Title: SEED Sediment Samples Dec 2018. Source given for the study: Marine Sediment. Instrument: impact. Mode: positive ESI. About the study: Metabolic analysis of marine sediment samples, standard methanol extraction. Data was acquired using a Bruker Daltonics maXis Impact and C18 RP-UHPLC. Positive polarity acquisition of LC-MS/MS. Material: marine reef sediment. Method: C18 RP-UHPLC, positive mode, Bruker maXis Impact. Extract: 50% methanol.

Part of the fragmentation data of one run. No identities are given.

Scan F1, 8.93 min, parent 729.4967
128.9508:9 158.9587:7 184.8838:6 200.9455:9 226.9479:17 252.8681:14 307.2574:8 320.8584:10 664.4291:6 685.4163:8 695.4323:5 705.7559:7 710.1002:7 710.7759:5 726.4322:6 727.4487:15 727.9155:7 729.4943:100

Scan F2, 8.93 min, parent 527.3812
158.9601:5 184.8847:12 200.9480:18 524.3382:7 525.2817:14 525.3621:6 527.3825:100

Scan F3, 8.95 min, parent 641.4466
158.9596:2 174.9496:2 200.9473:3 226.9474:2 242.8398:2 283.2590:5 311.2868:4 312.2898:3 626.6185:2 638.3882:3 638.5918:3 639.3882:3 639.8981:2 641.4481:100

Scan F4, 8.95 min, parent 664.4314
158.9611:13 190.9191:6 200.9466:21 226.9425:11 268.9386:7 283.2592:7 307.2589:8 311.2833:7 326.8964:5 598.3813:9 631.3934:6 641.7261:10 648.6337:5 661.4225:11 661.9034:6 662.4183:10 662.9092:7 664.4288:100

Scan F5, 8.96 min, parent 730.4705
158.9602:12 200.9457:14 226.9490:7 252.8694:9 307.2574:5 320.8603:11 388.8535:6 664.4339:6 697.9235:6 698.4337:6 710.0966:14 710.4443:7 710.7728:12 711.4325:6 727.4533:9 727.9714:7 728.4583:10 730.4718:100

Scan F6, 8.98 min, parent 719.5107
158.9603:3 174.9488:3 200.9461:2 307.2562:1 310.8235:2 310.9229:2 320.8535:1 378.9054:2 685.4329:2 686.4425:5 686.9445:5 687.4453:2 695.4166:2 695.7587:2 716.9345:1 717.4352:2 717.5081:2 719.5128:100

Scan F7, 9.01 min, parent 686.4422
158.9587:11 216.9188:11 218.9130:10 226.9444:15 344.8627:5 485.3079:5 655.4017:4 666.0712:4 666.4067:8 684.4249:12 684.9273:6 686.4413:100

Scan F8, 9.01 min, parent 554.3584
158.9599:14 216.9164:13 226.9437:12 551.3429:6 551.6235:22 552.3419:100 552.8419:55 554.3616:45

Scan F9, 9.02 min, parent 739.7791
90.9708:3 158.9611:3 200.9468:19 226.9472:5 321.2313:3 336.9210:5 404.9070:5 640.0363:9 640.3688:7 640.7029:6 641.0380:3 641.3593:3 695.4129:3 696.0958:2 708.9517:3 735.9844:3 737.9443:2 739.7806:100

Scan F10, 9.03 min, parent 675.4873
158.9595:7 200.9485:65 216.9169:6 226.9439:8 264.9173:5 336.9187:14 404.9107:7 641.8461:5 642.4189:5 644.8979:4 651.7343:11 672.4005:6 672.4440:7 672.9137:9 673.4163:5 673.9434:6 675.4878:100

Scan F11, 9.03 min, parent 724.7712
158.9605:9 200.9511:5 216.9178:5 226.9440:11 252.8706:3 307.2541:5 310.9280:3 388.8384:6 585.3961:3 625.3616:11 625.6902:11 626.0215:7 626.3480:3 700.0897:5 720.9532:3 721.4521:9 722.4515:5 724.7688:100

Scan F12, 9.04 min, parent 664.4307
158.9626:4 184.8820:4 190.9201:4 200.9476:15 226.9473:12 252.8767:7 307.2630:4 311.2913:5 394.8798:4 612.3609:4 631.3756:4 632.3889:4 642.0531:4 661.8962:4 662.4286:5 662.7146:4 662.9150:4 664.4288:100

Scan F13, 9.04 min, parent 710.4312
158.9586:5 200.9468:14 216.9297:3 226.9449:6 307.2580:5 308.2586:3 310.8248:3 378.8181:3 610.6818:10 611.0120:10 666.4087:4 666.7413:3 676.4195:4 706.9278:3 707.4426:18 707.9504:4 708.4545:34 710.4301:100

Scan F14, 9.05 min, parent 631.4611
90.9750:1 158.9591:4 226.9457:4 294.8601:1 583.0325:1 628.3846:1 628.8906:2 629.4533:1 629.9081:1 631.4606:100

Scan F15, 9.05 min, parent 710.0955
158.9591:3 174.9520:3 200.9482:12 226.9487:4 310.9175:4 497.3419:3 610.6809:7 611.0143:9 611.3442:4 611.6836:3 666.4043:4 666.7296:3 676.4144:8 706.4396:3 707.4404:13 707.9391:5 708.4534:29 710.0931:100

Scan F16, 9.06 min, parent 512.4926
88.0710:6 228.2276:7 256.2569:100 257.2609:15 274.2680:6 283.2562:91 284.2604:16 311.2866:9 510.3313:6 512.4919:86

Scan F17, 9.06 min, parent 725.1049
158.9575:4 200.9495:3 216.9182:3 226.9458:4 320.8576:3 388.8448:5 393.2901:2 453.3116:3 541.3533:2 625.3547:7 625.6923:7 626.0161:2 680.7429:3 681.0789:4 681.4158:3 685.4138:3 723.4559:5 725.1058:100

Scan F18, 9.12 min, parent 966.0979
158.9602:2 200.9443:2 216.9132:1 226.9446:8 227.9494:1 307.2503:2 352.9006:2 420.8888:3 488.8728:2 816.4835:3 816.9738:3 817.9788:1 899.5593:3 900.0672:3 900.5616:2 901.0693:1 963.6379:1 966.0986:100

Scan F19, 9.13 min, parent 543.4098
90.9717:2 158.9606:1 184.8845:2 200.9454:15 216.9175:1 226.8690:1 226.9463:2 252.8668:2 274.2643:1 284.2883:2 294.8588:2 311.2870:1 336.9159:1 543.4090:100

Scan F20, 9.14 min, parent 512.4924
88.0740:8 102.0874:4 184.8834:5 228.2265:9 242.8394:4 256.2571:100 257.2630:13 274.2661:7 283.2555:93 284.2585:15 311.2870:5 512.4948:79

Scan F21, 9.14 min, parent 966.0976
158.9576:3 200.9440:6 226.9434:16 352.9014:5 362.9170:4 420.8884:3 430.9111:2 488.8736:3 624.8557:3 816.4752:3 899.5582:18 900.0619:16 900.5596:10 901.0607:3 905.5856:3 962.6255:3 964.5908:4 966.0981:100

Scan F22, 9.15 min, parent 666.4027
90.9739:6 184.8855:6 200.9451:48 226.9439:14 311.2843:15 326.8957:10 336.9151:7 346.7815:8 394.8672:6 497.3317:8 498.3284:7 622.3787:18 632.3931:7 662.9148:11 663.4160:31 663.9158:12 664.4269:100 666.4003:99

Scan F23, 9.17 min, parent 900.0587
158.9594:2 200.9433:2 216.9162:4 226.9457:15 307.2538:2 308.2609:2 336.9181:2 352.8929:3 420.8711:3 488.8767:3 556.8736:2 750.4384:6 750.9388:3 833.5214:4 834.0206:3 834.5240:2 862.5370:2 900.0596:100

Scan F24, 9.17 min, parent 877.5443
158.9586:1 200.9446:5 216.9164:2 226.9442:8 307.2555:2 336.9158:3 453.3045:1 472.8904:1 728.4217:7 728.9322:7 729.4196:4 812.4929:1 840.5255:1 841.0268:1 841.5339:2 873.5522:1 875.5658:1 877.5437:100

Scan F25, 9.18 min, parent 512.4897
90.9714:6 102.0870:6 184.8848:13 228.2263:13 229.2318:5 242.8411:7 256.2574:100 257.2599:14 274.2723:4 283.2568:75 284.2577:14 311.2900:5 320.8555:4 512.4910:84

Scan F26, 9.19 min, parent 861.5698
90.9731:1 158.9584:1 200.9444:1 226.9454:2 796.5021:1 833.5112:1 834.0263:1 861.5695:100

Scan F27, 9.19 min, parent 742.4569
158.9593:3 200.9460:27 216.9183:3 226.9444:4 227.1974:3 264.9232:2 307.2564:4 336.9198:11 404.9051:4 472.8870:2 705.4128:2 706.4196:2 708.4650:3 718.7668:7 719.0963:8 719.4267:6 719.7727:3 742.4571:100

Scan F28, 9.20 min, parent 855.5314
158.9587:5 200.9452:10 226.9444:13 227.1961:4 242.9357:4 310.9156:5 378.8116:3 378.9062:10 446.7976:3 446.8933:7 514.8765:7 706.4055:5 706.9072:4 789.9977:4 818.5150:11 819.0137:7 853.5632:4 855.5338:100

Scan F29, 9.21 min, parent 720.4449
158.9585:2 174.9472:2 184.8826:1 200.9468:4 226.9454:3 227.1942:3 252.8749:1 310.9182:2 320.8565:2 336.9170:1 378.8112:1 378.9039:2 686.4426:2 687.4369:1 700.0739:1 718.7628:12 718.9423:1 720.4450:100

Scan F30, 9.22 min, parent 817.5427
226.9458:1 817.5441:100

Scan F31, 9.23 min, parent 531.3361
64.9746:4 90.9730:8 158.9615:15 184.8842:5 200.9448:16 226.9414:4 283.2531:3 528.3763:4 531.3380:100

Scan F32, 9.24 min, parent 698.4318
158.9592:2 200.9473:1 226.9461:4 227.1915:3 228.1951:1 232.9048:1 310.9174:1 362.9117:1 598.3445:1 661.3990:1 664.4250:1 664.9234:1 674.7408:1 675.0663:1 675.7410:1 695.4233:1 696.4172:1 698.4305:100

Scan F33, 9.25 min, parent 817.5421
90.9738:11 158.9582:12 200.9460:12 216.9166:19 218.9118:5 226.9453:27 336.9170:5 352.8991:8 378.9044:5 410.8488:8 748.4462:5 752.4791:7 752.9855:7 815.5116:8 816.0005:6 817.5402:100

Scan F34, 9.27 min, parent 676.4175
158.9590:1 200.9449:7 227.1939:2 228.1988:1 336.9179:2 642.4085:1 656.0671:1 656.3977:1 674.7381:2 676.4172:100

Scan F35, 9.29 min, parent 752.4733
90.9721:6 158.9584:11 200.9472:11 216.9164:15 218.9134:7 226.9434:29 352.8852:7 420.8766:9 654.4061:13 654.9041:6 704.4382:8 704.7709:7 711.3656:5 720.4482:7 748.7875:6 749.4534:12 750.4595:6 752.4724:100

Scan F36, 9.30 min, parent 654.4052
227.1929:2 654.4052:100

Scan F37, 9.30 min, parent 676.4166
158.9581:6 200.9450:100 226.9420:17 336.9182:30 404.9037:11 642.9142:5 673.4137:14 673.9312:5 674.3938:4 674.7372:23 676.4161:67

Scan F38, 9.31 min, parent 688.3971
158.9585:5 216.9161:7 226.9435:8 654.4044:100 654.9083:77 655.4066:30 655.9099:12 656.4070:5 685.4250:5 685.9338:4 686.4389:45

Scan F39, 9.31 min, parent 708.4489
158.9588:14 199.1612:15 200.9460:46 216.9171:11 226.9453:16 227.1936:28 232.9023:13 300.8936:8 336.9219:12 368.8743:10 676.4247:13 689.4213:8 689.7442:15 690.0752:7 690.4117:13 705.0849:9 705.4312:9 708.4513:100

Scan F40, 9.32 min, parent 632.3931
226.9445:1 227.1927:2 612.0410:1 612.3744:1 632.3926:100

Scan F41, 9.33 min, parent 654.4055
90.9748:3 158.9593:4 174.9494:2 184.8853:3 200.9467:4 216.9187:3 226.9446:6 227.1927:3 252.8719:3 336.9198:2 597.3530:2 612.0426:4 612.3716:3 631.0413:2 651.9185:2 654.4056:100

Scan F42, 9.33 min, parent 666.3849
200.9445:6 226.9440:6 632.3918:100 632.8942:73 633.3968:28 633.8954:10 664.4232:5

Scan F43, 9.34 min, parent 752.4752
90.9722:8 158.9561:10 200.9469:6 216.9155:13 218.9118:6 226.9442:24 307.2507:7 310.9179:4 610.3788:4 610.8793:4 632.3959:7 632.9106:4 686.4423:3 704.0880:4 749.3925:4 749.9738:4 750.4845:5 752.4727:100

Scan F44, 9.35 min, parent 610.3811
200.9462:2 227.1938:2 610.3807:100

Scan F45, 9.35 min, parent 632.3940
90.9732:2 158.9586:5 200.9440:2 226.8701:1 226.9464:7 227.1934:3 242.8393:1 294.8541:2 362.8434:1 460.1106:1 612.7142:1 629.3889:1 630.7245:1 632.3931:100

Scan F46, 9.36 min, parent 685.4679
149.0413:1 200.9476:1 216.9163:2 218.9080:1 226.9446:2 266.9874:1 284.9020:1 336.9135:1 341.0111:1 355.0629:1 356.0585:1 359.0179:1 654.4177:1 660.0605:1 660.4015:1 660.7454:1 683.4131:1 685.4677:100

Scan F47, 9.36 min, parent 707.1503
158.9577:2 200.9460:8 226.9444:4 232.9051:2 252.8680:1 320.8538:1 336.9207:1 368.8698:1 378.9057:2 436.8591:1 610.3832:7 610.8909:2 676.4149:4 676.9227:3 704.4185:1 704.7598:1 705.4236:1 707.1495:100

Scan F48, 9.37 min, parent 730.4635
158.9602:11 200.9454:30 226.9443:25 252.8681:7 320.8556:29 388.8407:14 456.8244:4 610.3735:11 610.8785:11 686.4128:4 727.4647:8 728.4573:7 730.4624:100

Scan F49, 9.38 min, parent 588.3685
227.1932:2 568.0161:1 588.3682:100

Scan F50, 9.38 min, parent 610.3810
158.9594:1 200.9461:10 226.9447:1 227.1929:3 336.9143:1 510.2918:1 568.0157:1 610.3807:100

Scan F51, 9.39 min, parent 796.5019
158.9552:3 200.9437:2 216.9187:2 226.9447:8 307.2550:3 320.8566:2 388.8426:1 456.8242:2 584.1135:1 588.3739:2 588.8728:3 647.3812:13 647.8813:9 648.3810:3 648.8793:2 730.4681:1 794.4601:1 796.5012:100

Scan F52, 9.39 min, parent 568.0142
158.9588:5 226.9442:8 227.1932:12 566.3555:100 568.0137:7

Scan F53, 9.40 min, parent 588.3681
227.1922:1 588.3674:100

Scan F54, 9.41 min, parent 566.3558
158.9577:1 226.9449:1 227.1931:1 566.3553:100

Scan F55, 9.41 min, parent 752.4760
158.9588:1 200.9463:2 216.9154:3 218.9124:1 226.9445:3 307.2530:2 352.8862:1 566.3548:2 603.3549:20 603.8575:12 604.3548:4 604.8649:2 752.4755:100

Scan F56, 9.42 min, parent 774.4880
90.9733:2 158.9573:4 200.9453:6 226.9444:16 242.9329:2 336.9145:3 362.9136:2 368.8765:2 497.3345:2 541.3538:2 566.3541:4 567.3551:2 585.3793:2 625.3663:4 625.8657:5 708.4419:3 771.4936:4 774.4866:100

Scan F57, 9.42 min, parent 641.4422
158.9599:10 174.9482:6 184.8820:9 200.9452:19 226.9416:6 283.2558:32 284.2583:7 310.8239:7 311.2856:13 312.2899:7 336.9184:8 566.3504:9 566.8652:5 611.4046:6 638.5854:8 639.5860:5 641.4424:100

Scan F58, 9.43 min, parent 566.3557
158.9592:1 226.9427:1 227.1929:1 566.3552:100

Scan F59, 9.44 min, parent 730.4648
158.9585:2 200.9463:1 216.9158:1 226.9450:2 252.8668:1 307.2574:1 320.8557:3 388.8353:1 456.8278:1 566.3568:2 566.8588:1 581.3436:17 581.8452:13 582.3475:6 582.8489:2 728.4567:1 730.4634:100

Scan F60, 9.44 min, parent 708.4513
158.9591:1 174.9468:1 200.9463:3 226.9435:1 307.2515:1 321.2340:1 559.3300:18 559.8331:11 560.3333:4 560.8383:1 708.4509:100
